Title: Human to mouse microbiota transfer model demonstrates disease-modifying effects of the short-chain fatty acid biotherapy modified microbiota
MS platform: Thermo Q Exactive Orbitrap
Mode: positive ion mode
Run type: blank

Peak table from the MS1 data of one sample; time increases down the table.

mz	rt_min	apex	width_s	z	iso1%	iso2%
413.2886	10.52	2.8e5	11	-	-	-
289.0478	10.52	2.0e5	10	-	-	-
192.1144	10.52	1.6e5	55	-	-	-
453.4100	10.52	1.4e5	6	-	-	-
296.0519	10.52	1.3e5	84	-	-	-
329.0406	10.52	1.3e5	13	-	-	-
152.0709	10.52	1.2e5	67	-	-	-
431.1817	10.52	1.1e5	24	-	-	-
187.1081	10.52	1.0e5	42	-	-	-
208.1337	10.53	2.4e5	79	-	-	-
342.2656	10.53	1.8e5	80	-	-	-
493.4002	10.53	1.5e5	12	-	-	-
180.1460	10.53	1.5e5	16	-	-	-
500.9750	10.53	1.3e5	10	-	-	-
249.1583	10.53	1.2e5	7	-	-	-
147.9839	10.53	1.1e5	68	-	-	-
457.0126	10.53	1.0e5	12	-	-	-
112.1122	10.53	9.3e4	8	-	-	-
290.2085	10.53	8.9e4	9	-	-	-
133.0650	10.55	3.4e5	41	-	-	-
141.1234	10.55	2.0e5	13	-	-	-
679.5722	10.55	1.1e5	20	-	-	-
171.1020	10.55	1.0e5	28	-	-	-
302.5652	10.55	9.6e4	10	-	-	-
215.1757	10.55	9.4e4	17	-	-	-
139.1381	10.57	3.0e5	8	-	-	-
212.0679	10.57	2.6e5	36	-	-	-
340.3283	10.57	1.8e5	12	-	-	-
340.2041	10.57	1.8e5	28	-	-	-
212.0564	10.57	1.7e5	16	-	-	-
139.0994	10.57	1.6e5	23	-	-	-
340.1809	10.57	1.4e5	11	-	-	-
139.0761	10.57	1.4e5	9	-	-	-
261.0882	10.57	1.2e5	9	-	-	-
348.2572	10.57	1.2e5	4	-	-	-
256.1656	10.57	1.1e5	11	-	-	-
252.1593	10.57	1.0e5	19	-	-	-
192.1679	10.57	8.9e4	7	-	-	-
212.1122	10.58	3.3e5	111	-	-	-
237.1964	10.58	2.9e5	80	-	-	-
682.5194	10.58	1.2e5	28	-	-	-
319.8955	10.58	8.8e4	5	-	-	-
453.2782	10.60	1.5e5	11	-	-	-
194.1092	10.60	1.0e5	7	-	-	-
140.1253	10.60	9.6e4	11	-	-	-
242.1865	10.60	9.6e4	20	-	-	-
253.1913	10.60	8.6e4	11	-	-	-
215.0945	10.61	2.4e5	39	-	-	-
213.1236	10.61	1.9e5	172	-	-	-
862.8105	10.61	1.3e5	14	-	-	-
136.9501	10.61	1.1e5	17	-	-	-
157.0610	10.61	8.6e4	9	-	-	-
221.1201	10.63	3.9e5	16	-	-	-
153.1026	10.63	9.8e4	5	-	-	-
237.1801	10.63	9.2e4	14	-	-	-
471.3503	10.64	2.1e5	17	-	-	-
285.2414	10.64	1.7e5	32	-	-	-
105.0700	10.64	1.3e5	39	-	-	-
290.8850	10.64	9.9e4	17	-	-	-
122.5475	10.64	9.6e4	16	-	-	-
315.1343	10.66	1.2e5	28	-	-	-
275.2234	10.66	9.4e4	12	-	-	-
284.1663	10.68	1.2e5	28	-	-	-
227.1992	10.68	1.2e5	8	-	-	-
210.1240	10.68	9.9e4	14	-	-	-
480.8219	10.68	9.6e4	12	-	-	-
227.1391	10.69	1.2e5	10	-	-	-
212.0138	10.69	1.2e5	15	-	-	-
256.1657	10.69	1.1e5	20	-	-	-
808.7976	10.69	1.0e5	11	-	-	-
245.1502	10.69	9.1e4	8	-	-	-
113.0711	10.69	8.8e4	9	-	-	-
125.1075	10.69	8.7e4	9	-	-	-
222.0653	10.71	2.0e5	33	-	-	-
769.8107	10.71	1.3e5	21	-	-	-
462.8510	10.71	1.0e5	18	-	-	-
621.8573	10.72	1.3e5	8	-	-	-
486.8359	10.72	1.0e5	5	-	-	-
146.1596	10.72	9.6e4	60	-	-	-
141.0661	10.72	8.8e4	8	-	-	-
344.2272	10.72	8.4e4	7	-	-	-
171.1208	10.74	1.0e5	11	-	-	-
304.1769	10.75	2.9e5	91	-	-	-
842.8021	10.75	1.1e5	14	-	-	-
239.1741	10.75	1.0e5	11	-	-	-
211.1087	10.75	8.6e4	26	-	-	-
165.0550	10.77	1.7e5	53	-	-	-
224.0917	10.77	1.0e5	25	-	-	-
179.1071	10.77	9.8e4	10	-	-	-
88.0757	10.79	2.5e5	163	-	-	-
256.1289	10.79	1.2e5	37	-	-	-
766.8070	10.79	1.2e5	7	-	-	-
212.1785	10.79	1.0e5	6	-	-	-
187.1448	10.79	1.0e5	17	-	-	-
182.1543	10.79	9.8e4	15	-	-	-
698.7884	10.79	9.3e4	8	-	-	-
613.4153	10.79	9.2e4	12	-	-	-
292.1722	10.79	9.0e4	9	-	-	-
112.1123	10.79	8.5e4	7	-	-	-
601.8466	10.80	1.6e5	10	-	-	-
471.3499	10.80	1.5e5	5	-	-	-
302.5654	10.80	1.3e5	14	-	-	-
643.8384	10.80	1.1e5	24	-	-	-
1030.7765	10.80	1.1e5	15	-	-	-
212.1396	10.80	9.8e4	17	-	-	-
340.3157	10.82	1.6e5	15	-	-	-
128.9376	10.82	1.1e5	18	-	-	-
454.3814	10.82	9.5e4	10	-	-	-
199.1699	10.82	9.2e4	24	-	-	-
100.0394	10.83	1.7e5	77	-	-	-
194.1454	10.83	1.7e5	59	-	-	-
453.4100	10.83	1.4e5	9	-	-	-
663.8489	10.83	1.4e5	20	-	-	-
340.2044	10.83	1.2e5	15	-	-	-
546.7955	10.83	1.2e5	55	-	-	-
493.3998	10.83	1.1e5	18	-	-	-
129.1024	10.83	8.6e4	37	-	-	-
225.1965	10.85	1.7e5	77	-	-	-
340.3275	10.85	1.2e5	11	-	-	-
822.7945	10.85	1.1e5	15	-	-	-
511.2917	10.85	1.0e5	17	-	-	-
590.8556	10.85	9.2e4	23	-	-	-
212.0165	10.85	9.2e4	10	-	-	-
212.1288	10.86	2.6e5	11	-	-	-
472.3787	10.86	1.2e5	39	-	-	-
197.0927	10.86	9.8e4	12	-	-	-
128.9683	10.86	9.6e4	19	-	-	-
127.0868	10.86	9.3e4	14	-	-	-
212.0567	10.88	2.1e5	12	-	-	-
132.0659	10.88	1.4e5	180	-	-	-
149.1176	10.88	1.2e5	56	-	-	-
266.1241	10.88	1.1e5	31	-	-	-
210.1242	10.88	9.4e4	10	-	-	-
307.2132	10.89	1.3e5	11	-	-	-
175.0795	10.89	9.8e4	15	-	-	-
253.1910	10.89	9.2e4	10	-	-	-
570.8078	10.89	8.5e4	10	-	-	-
250.1895	10.91	1.3e5	23	-	-	-
360.1823	10.91	1.2e5	27	-	-	-
727.8201	10.93	1.5e5	38	-	-	-
614.8074	10.93	1.2e5	20	-	-	-
357.2834	10.93	1.0e5	31	-	-	-
237.1797	10.93	9.8e4	14	-	-	-
177.0551	10.94	2.0e5	173	-	-	-
211.1445	10.94	1.2e5	9	-	-	-
125.0711	10.94	9.6e4	27	-	-	-
168.1135	10.94	8.6e4	6	-	-	-
128.9436	10.96	1.1e5	21	-	-	-
679.5723	10.96	1.1e5	33	-	-	-
401.2476	10.96	1.0e5	9	-	-	-
411.1558	10.96	9.9e4	8	-	-	-
199.1086	10.96	9.2e4	12	-	-	-
289.0477	10.96	8.6e4	8	-	-	-
705.8384	10.97	1.1e5	9	-	-	-
182.1027	10.97	9.6e4	27	-	-	-
579.8654	10.97	9.3e4	5	-	-	-
173.1289	10.97	8.9e4	9	-	-	-
136.9501	10.97	8.9e4	4	-	-	-
398.8723	10.99	1.1e5	19	-	-	-
498.3419	10.99	9.8e4	6	-	-	-
194.1092	10.99	9.8e4	12	-	-	-
480.8213	10.99	8.4e4	21	-	-	-
350.2678	11.00	1.3e5	24	-	-	-
166.0649	11.00	1.2e5	19	-	-	-
141.1228	11.00	1.1e5	14	-	-	-
218.1029	11.00	9.1e4	36	-	-	-
182.0241	11.00	8.9e4	12	-	-	-
123.0448	11.00	8.8e4	8	-	-	-
157.0290	11.00	8.6e4	9	-	-	-
139.1080	11.02	1.8e5	12	-	-	-
486.8359	11.02	1.2e5	21	-	-	-
184.1451	11.04	9.8e4	53	-	-	-
226.1302	11.04	9.1e4	12	-	-	-
340.3029	11.05	2.9e5	35	-	-	-
138.1222	11.05	2.4e5	15	-	-	-
601.8473	11.05	1.4e5	14	-	-	-
111.0443	11.05	1.2e5	22	-	-	-
414.8507	11.05	1.0e5	10	-	-	-
226.1808	11.05	1.0e5	7	-	-	-
261.1099	11.05	9.0e4	6	-	-	-
193.0959	11.07	1.5e5	14	-	-	-
106.0864	11.07	9.9e4	17	-	-	-
238.1441	11.08	1.3e5	27	-	-	-
158.1179	11.08	1.3e5	40	-	-	-
293.1813	11.08	1.2e5	9	-	-	-
258.1092	11.08	1.1e5	24	-	-	-
200.1758	11.08	9.3e4	10	-	-	-
268.1169	11.10	1.8e5	71	-	-	-
136.0971	11.10	1.3e5	9	-	-	-
206.1123	11.10	1.1e5	11	-	-	-
236.1280	11.10	8.9e4	4	-	-	-
212.1348	11.11	2.7e5	8	-	-	-
340.1918	11.11	1.7e5	11	-	-	-
284.0901	11.11	1.3e5	11	-	-	-
163.1332	11.11	1.1e5	56	-	-	-
215.1758	11.11	1.1e5	21	-	-	-
139.1383	11.11	9.7e4	22	-	-	-
144.1750	11.13	2.8e5	30	-	-	-
179.1128	11.13	1.9e5	13	-	-	-
230.1866	11.13	9.5e4	19	-	-	-
